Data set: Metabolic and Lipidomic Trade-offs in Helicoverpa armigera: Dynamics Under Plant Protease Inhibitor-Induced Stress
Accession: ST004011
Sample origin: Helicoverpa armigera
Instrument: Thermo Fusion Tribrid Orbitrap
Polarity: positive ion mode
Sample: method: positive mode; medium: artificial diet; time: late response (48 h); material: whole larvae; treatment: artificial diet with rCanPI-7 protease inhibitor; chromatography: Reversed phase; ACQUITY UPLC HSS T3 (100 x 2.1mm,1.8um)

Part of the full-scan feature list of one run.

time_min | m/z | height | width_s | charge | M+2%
0.77 | 329.1338 | 2.5e5 | 9 | - | -
0.77 | 466.2880 | 2.2e5 | 11 | - | -
0.77 | 357.1285 | 2.1e5 | 11 | - | -
0.77 | 313.1389 | 1.9e5 | 13 | - | -
0.77 | 371.1442 | 1.8e5 | 9 | - | -
0.77 | 320.2157 | 1.6e5 | 21 | - | -
0.77 | 405.0926 | 1.5e5 | 9 | - | -
0.77 | 395.1439 | 1.3e5 | 9 | - | -
0.77 | 370.2411 | 1.2e5 | 13 | - | -
0.77 | 341.1338 | 1.2e5 | 7 | - | -
0.77 | 356.2770 | 1.2e5 | 19 | - | -
0.77 | 516.3349 | 1.1e5 | 9 | - | -
0.77 | 462.2655 | 1.1e5 | 9 | - | -
0.77 | 413.1545 | 1.0e5 | 9 | - | -
0.77 | 586.2507 | 8.6e4 | 7 | - | -
0.77 | 359.1442 | 8.5e4 | 7 | - | -
0.77 | 403.1701 | 8.0e4 | 7 | - | -
0.77 | 415.1702 | 7.3e4 | 7 | - | -
0.80 | 412.2433 | 5.9e5 | 11 | 1 | -
0.80 | 441.2930 | 5.3e5 | 13 | - | -
0.80 | 319.1495 | 4.0e5 | 9 | - | -
0.80 | 548.2946 | 3.0e5 | 11 | 1 | -
0.80 | 445.1805 | 2.8e5 | 11 | - | -
0.80 | 379.1490 | 2.2e5 | 11 | - | -
0.80 | 943.5211 | 1.8e5 | 11 | - | -
0.80 | 526.2743 | 1.8e5 | 11 | - | -
0.80 | 479.2487 | 1.7e5 | 15 | - | -
0.80 | 464.2977 | 1.5e5 | 11 | - | -
0.80 | 325.1389 | 1.5e5 | 9 | - | -
0.80 | 381.1648 | 1.4e5 | 11 | - | -
0.80 | 397.1597 | 1.3e5 | 11 | - | -
0.80 | 338.2666 | 1.3e5 | 17 | - | -
0.80 | 269.1729 | 1.2e5 | 17 | - | -
0.80 | 389.1186 | 1.1e5 | 11 | - | -
0.80 | 285.1078 | 1.1e5 | 7 | - | -
0.80 | 448.2890 | 1.0e5 | 11 | - | -
0.80 | 288.1785 | 9.9e4 | 7 | - | -
0.80 | 548.2355 | 9.5e4 | 7 | - | -
0.80 | 472.3086 | 8.6e4 | 7 | - | -
0.80 | 530.3506 | 8.0e4 | 9 | - | -
